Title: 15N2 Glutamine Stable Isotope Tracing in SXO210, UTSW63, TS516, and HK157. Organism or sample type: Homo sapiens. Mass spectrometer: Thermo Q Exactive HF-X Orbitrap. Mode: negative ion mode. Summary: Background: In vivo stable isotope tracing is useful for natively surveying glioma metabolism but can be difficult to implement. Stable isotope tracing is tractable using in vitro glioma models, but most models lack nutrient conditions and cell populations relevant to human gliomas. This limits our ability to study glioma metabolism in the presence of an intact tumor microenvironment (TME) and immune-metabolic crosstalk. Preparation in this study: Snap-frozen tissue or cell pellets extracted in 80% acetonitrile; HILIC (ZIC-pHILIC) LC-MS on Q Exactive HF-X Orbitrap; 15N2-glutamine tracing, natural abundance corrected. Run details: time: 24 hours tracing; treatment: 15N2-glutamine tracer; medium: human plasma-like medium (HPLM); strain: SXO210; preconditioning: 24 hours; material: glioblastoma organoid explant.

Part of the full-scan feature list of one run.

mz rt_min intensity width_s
255.233 2.15 4.0e7 8
121.030 2.15 5.4e6 5
163.040 2.15 4.4e6 8
188.951 2.17 1.3e6 8
165.019 2.20 2.7e7 84
443.171 2.20 1.1e6 15
94.981 2.22 3.8e7 9
242.176 2.22 3.0e7 7
248.080 2.22 1.7e7 11
171.012 2.22 7.0e6 8
115.076 2.22 3.9e6 8
225.186 2.22 1.6e6 15
255.088 2.22 1.4e6 15
249.078 2.22 1.3e6 11
165.055 2.24 2.0e6 6
141.017 2.24 1.9e6 64
157.087 2.24 1.3e6 10
464.314 2.26 4.2e6 16
500.278 2.26 3.5e6 12
241.072 2.26 3.5e6 10
478.294 2.26 2.5e6 10
554.346 2.26 1.6e6 16
462.299 2.26 1.5e6 14
149.061 2.26 1.3e6 7
171.066 2.26 1.1e6 8
480.309 2.28 5.7e6 10
228.160 2.28 2.2e6 7
436.283 2.28 1.2e6 10
462.257 2.28 1.2e6 7
301.032 2.28 1.1e6 8
121.041 2.30 9.9e6 5
452.278 2.30 1.6e6 7
466.330 2.30 1.2e6 10
94.981 2.32 4.4e7 5
94.981 2.36 4.5e7 3
135.945 2.37 1.8e7 5
172.958 2.37 1.6e6 14
166.054 2.39 4.0e6 10
94.981 2.41 4.5e7 3
163.061 2.47 5.6e6 30
94.981 2.49 4.3e7 3
255.233 2.51 6.3e6 8
94.981 2.55 4.7e7 6
94.981 2.60 4.7e7 5
94.981 2.64 5.1e7 6
163.062 2.68 5.0e6 11
76.970 2.77 8.1e6 8
255.233 2.79 7.1e6 16
94.981 2.85 5.4e7 11
172.958 2.85 3.8e6 46
101.061 2.85 3.7e6 13
163.061 2.89 4.3e6 7
114.936 2.91 2.1e6 14
94.981 2.93 5.6e7 6
166.054 2.93 6.6e6 56
95.980 2.93 2.6e6 133
165.019 2.94 2.2e7 11
135.945 2.96 2.6e7 30
83.025 2.96 1.2e6 5
94.981 2.98 5.5e7 3
141.017 3.00 2.7e6 11
94.981 3.04 5.3e7 3
76.970 3.06 8.7e6 15
115.040 3.06 2.2e6 23
255.233 3.08 8.1e6 15
101.061 3.08 3.8e6 15
96.977 3.08 1.7e6 129
192.049 3.08 1.6e6 17
167.020 3.08 1.3e6 131
135.945 3.12 2.2e7 6
283.264 3.12 5.8e6 27
94.981 3.15 5.4e7 5
96.970 3.17 2.2e6 9
114.936 3.19 2.8e6 13
135.945 3.21 2.4e7 11
155.002 3.21 1.2e7 5
155.002 3.25 1.3e7 29
101.061 3.27 3.9e6 18
119.035 3.27 3.0e6 7
76.970 3.29 8.4e6 10
94.981 3.33 5.4e7 7
165.019 3.33 2.2e7 15
87.009 3.33 1.2e6 154
255.233 3.34 8.5e6 40
214.145 3.34 1.3e6 19
94.981 3.36 5.2e7 5
111.020 3.36 1.3e7 6
94.981 3.38 5.4e7 3
114.936 3.38 3.5e6 15
172.958 3.38 3.4e6 23
165.019 3.40 2.4e7 5
111.020 3.40 2.0e7 3
121.031 3.40 6.2e6 18
94.981 3.44 5.3e7 5
353.049 3.44 7.6e6 29
242.176 3.44 2.6e6 14
135.945 3.46 2.4e7 10
248.581 3.46 1.7e6 16
94.981 3.48 5.1e7 5
76.970 3.48 8.1e6 17
112.017 3.50 3.5e6 9
248.080 3.53 6.8e6 17
241.072 3.53 1.9e6 15
111.020 3.55 4.0e7 15
112.017 3.55 3.7e6 9
94.981 3.57 4.9e7 5
135.945 3.57 2.2e7 9
94.981 3.61 5.3e7 5
165.019 3.63 2.4e7 13
163.061 3.63 4.4e6 18
114.936 3.63 3.1e6 11
111.020 3.65 2.8e7 5
451.225 3.65 8.9e6 19
137.940 3.65 8.4e6 10
166.054 3.65 6.4e6 22
599.320 3.65 1.6e6 11
524.299 3.65 1.5e6 10
94.981 3.67 4.7e7 5
94.981 3.71 4.9e7 8
101.061 3.82 4.4e6 24
163.061 3.82 1.9e6 8
73.029 3.82 1.6e6 103
166.054 3.94 2.9e6 6
114.936 3.94 1.4e6 19
94.981 3.96 8.0e6 10
121.029 3.96 5.5e6 26
255.233 3.96 4.2e6 19
73.029 3.98 1.5e6 8
94.981 4.05 7.4e6 3
166.054 4.05 3.0e6 15
163.062 4.05 1.8e6 13
101.061 4.07 4.5e6 15
283.264 4.07 2.3e6 9
126.017 4.07 1.4e6 99
135.945 4.09 2.1e6 27
73.029 4.13 1.6e6 6
94.981 4.15 7.9e6 15
283.264 4.23 2.3e6 9
73.029 4.27 1.5e6 8
255.233 4.29 4.1e6 27
166.054 4.29 3.3e6 28
163.062 4.29 1.5e6 46
87.045 4.29 1.5e6 26
114.936 4.30 1.2e6 14
94.981 4.32 7.2e6 14
73.030 4.44 1.4e6 12
101.061 4.46 4.1e6 5
134.047 4.46 2.3e6 9
94.981 4.50 6.4e6 6
119.035 4.52 4.8e6 5
283.264 4.54 2.2e6 30
186.113 4.56 1.3e6 5
119.035 4.58 4.7e6 6
94.981 4.61 6.9e6 9
112.052 4.61 3.0e6 10
73.030 4.63 1.2e6 8
94.981 4.67 6.7e6 7
73.029 4.67 1.3e6 30
94.981 4.71 6.7e6 14
119.035 4.73 5.3e6 10
110.976 4.73 3.6e6 6
82.954 4.73 1.5e6 13
119.035 4.77 5.5e6 7
110.976 4.81 5.2e6 9
101.061 4.81 4.3e6 20
165.019 4.85 6.3e6 10
119.035 4.85 5.3e6 5
255.233 4.87 3.2e6 35
279.039 4.87 1.8e6 13
111.020 4.87 1.5e6 7
243.062 4.89 9.3e6 12
101.061 4.92 4.2e6 5
94.981 4.96 5.4e6 16
157.013 5.02 1.7e6 15
135.031 5.04 8.9e7 8
293.052 5.04 5.0e6 10
92.025 5.04 2.1e6 10
309.025 5.04 1.5e6 10
136.028 5.04 1.2e6 10
165.019 5.06 1.1e7 30
101.061 5.10 4.2e6 18
87.009 5.13 1.5e6 5
87.009 5.15 2.8e6 5
115.040 5.15 1.6e6 13
94.981 5.21 4.2e6 10
87.009 5.23 4.2e6 10
156.991 5.29 1.4e6 13
141.017 5.31 5.2e6 47
119.035 5.37 8.6e6 10
164.072 5.54 8.0e6 13
119.035 5.56 9.0e6 10
101.061 5.56 3.8e6 29
141.017 5.60 6.8e6 8
101.061 5.60 3.5e6 5
130.087 5.60 3.3e6 3
119.035 5.62 9.2e6 5
255.233 5.62 2.3e6 311
270.102 5.62 1.5e6 156
165.019 5.66 9.8e6 27
130.087 5.67 1.6e7 6
119.035 5.67 1.0e7 8
267.073 5.71 2.3e7 11
130.087 5.71 1.5e7 9
141.017 5.77 9.6e6 13
218.103 5.77 6.8e6 9
146.966 5.83 9.3e6 5
119.035 5.85 1.0e7 9
101.061 5.85 3.4e6 17
141.017 5.87 1.1e7 7
146.966 5.90 1.4e7 12
119.035 5.94 1.1e7 3
130.087 5.94 4.5e6 5
119.035 5.96 1.1e7 5
130.087 5.98 5.2e6 10
217.003 6.00 2.2e6 15
141.017 6.04 1.2e7 7
156.991 6.04 3.4e6 7
101.061 6.04 2.6e6 5
89.024 6.08 1.4e6 3
89.024 6.10 3.3e6 5
203.082 6.10 1.1e6 5
187.042 6.16 2.5e7 3
186.045 6.16 6.4e6 3
203.082 6.16 2.2e6 9
89.022 6.18 1.6e6 5
119.035 6.19 1.2e7 27
89.040 6.19 2.6e6 3
89.009 6.21 4.3e6 8
115.021 6.21 1.8e6 6
89.040 6.23 4.6e6 6
89.008 6.23 3.5e6 8
89.023 6.23 3.4e6 7
171.027 6.23 1.4e6 10
166.054 6.23 1.1e6 36
187.042 6.25 1.1e8 9
186.045 6.25 2.8e7 9
90.028 6.25 9.4e6 10
89.024 6.27 3.1e8 5
89.024 6.31 1.9e8 5
89.024 6.33 1.6e8 5
165.019 6.33 4.5e6 5
89.024 6.35 1.2e8 5
151.026 6.35 1.8e7 5
217.003 6.35 3.5e6 21
101.061 6.37 2.3e6 9
89.024 6.39 7.9e7 5
141.017 6.41 1.4e7 40
89.024 6.43 6.4e7 5
151.026 6.43 2.7e7 10
165.019 6.43 5.6e6 6
121.030 6.43 1.5e6 5
156.991 6.44 4.1e6 35
89.024 6.50 4.6e7 12
119.035 6.52 1.1e7 8
116.035 6.54 3.3e6 10
116.072 6.56 6.0e6 10
114.056 6.56 4.5e6 8
217.003 6.58 4.0e6 10
237.091 6.62 5.4e6 3
128.035 6.62 2.6e6 5
89.024 6.66 2.4e7 20
127.001 6.66 1.6e6 40
237.091 6.68 2.4e7 5
119.035 6.68 1.1e7 7
119.035 6.71 9.9e6 8
128.035 6.71 6.2e6 10
319.094 6.71 1.2e6 12
259.073 6.71 1.2e6 10
129.032 6.71 1.1e6 9
141.017 6.85 1.3e7 8
217.003 6.87 4.4e6 25
220.119 6.91 1.8e6 10
89.024 6.92 1.4e7 3
141.017 6.96 1.2e7 36
89.024 6.98 1.3e7 6
180.067 6.98 3.6e6 10
94.981 7.04 1.4e6 22
89.024 7.08 1.2e7 10
121.029 7.15 4.4e6 29
172.958 7.15 3.9e6 8
166.022 7.15 1.3e6 15
101.061 7.17 2.4e6 20
119.035 7.19 1.0e7 8
89.024 7.21 9.5e6 6
152.996 7.25 1.6e6 7
89.024 7.29 8.6e6 9
119.035 7.31 1.0e7 5
172.958 7.31 5.6e6 9
101.061 7.31 2.7e6 10
121.030 7.37 7.4e6 5
94.981 7.37 3.4e6 5
166.022 7.37 2.5e6 15
106.041 7.38 1.8e6 7
210.931 7.42 1.6e6 10
170.833 7.44 3.1e6 12
168.836 7.44 1.7e6 12
156.991 7.46 2.0e6 7
154.947 7.46 1.5e6 20
232.924 7.46 1.1e6 18
89.024 7.48 8.0e6 13
121.030 7.48 7.8e6 5
88.040 7.48 1.9e6 3
88.040 7.50 5.0e6 5
208.934 7.50 4.7e6 15
154.948 7.50 1.4e6 5
88.040 7.54 1.7e7 3
119.035 7.54 1.3e7 26
94.981 7.54 4.1e6 13
135.030 7.54 3.0e6 8
130.062 7.56 1.4e7 5
89.025 7.56 7.1e6 5
287.052 7.56 3.4e6 8
111.020 7.56 1.9e6 8
121.030 7.58 1.2e7 5
283.113 7.58 5.4e6 9
170.997 7.58 3.4e6 13
299.087 7.59 1.1e6 9
88.040 7.61 4.3e7 8
130.062 7.61 2.1e7 8
242.080 7.61 1.1e7 8
316.116 7.61 9.7e6 9
387.165 7.61 3.8e6 7
118.051 7.63 9.2e6 7
101.061 7.63 3.0e6 12
112.052 7.63 1.6e6 7
167.021 7.65 3.7e7 10
245.043 7.65 1.8e7 7
215.033 7.65 3.3e6 21
335.049 7.67 4.9e6 7
94.981 7.67 3.9e6 9
88.040 7.69 3.5e7 9
121.029 7.71 2.8e7 17
124.007 7.71 1.2e7 3
168.836 7.71 2.9e6 5
292.072 7.71 1.7e6 7
124.007 7.73 2.6e7 6
96.970 7.73 1.1e7 5
89.024 7.73 9.4e6 6
80.917 7.73 2.2e6 5
78.919 7.73 1.6e6 5
292.036 7.73 1.5e6 5
121.030 7.75 2.4e7 5
215.033 7.75 8.2e6 8
170.833 7.75 5.8e6 8
172.830 7.75 3.0e6 17
79.957 7.75 2.2e6 3
106.041 7.75 1.1e6 5
108.012 7.77 1.6e7 6
96.970 7.77 1.6e7 5
119.035 7.77 8.5e6 5
92.928 7.77 5.2e6 6
271.004 7.77 4.0e6 11
166.039 7.77 3.3e6 5
181.966 7.77 2.5e6 14
168.036 7.77 1.2e6 5
124.007 7.80 1.2e8 6
89.024 7.80 3.1e7 12
208.934 7.80 2.2e7 10
108.013 7.80 1.6e7 5
96.970 7.80 1.4e7 8
210.931 7.80 8.6e6 10
79.957 7.80 5.1e6 8
286.912 7.80 2.7e6 6
232.925 7.80 2.3e6 7
209.934 7.80 1.8e6 12
94.990 7.80 1.7e6 10
87.009 7.80 1.4e6 17
137.024 7.80 1.4e6 15
75.009 7.80 1.2e6 15
198.954 7.82 2.9e6 8
249.022 7.82 2.4e6 8
252.941 7.82 1.8e6 8
288.909 7.82 1.3e6 6
108.013 7.84 1.5e7 6
92.928 7.84 5.1e6 7
94.925 7.84 3.4e6 14
312.908 7.84 2.1e6 9
108.902 7.84 1.5e6 15
117.019 7.84 1.5e6 11
102.020 7.84 1.2e6 14
119.035 7.86 7.3e6 6
92.928 7.86 5.1e6 10
330.919 7.86 4.4e6 11
308.099 7.86 3.8e6 6
258.921 7.86 3.7e6 11
146.059 7.86 2.6e6 5
128.035 7.86 1.9e6 17
347.075 7.86 1.3e6 10
276.931 7.86 1.2e6 10
329.922 7.86 1.1e6 12
121.031 7.88 1.8e6 5
130.957 7.90 5.3e6 7
132.954 7.90 2.0e6 9
165.019 7.92 2.3e8 25
121.029 7.92 5.7e7 13
167.023 7.92 1.5e6 27
132.868 7.92 1.4e6 17
147.056 7.94 3.3e7 9
145.062 7.94 1.6e7 9
146.059 7.94 4.5e6 7
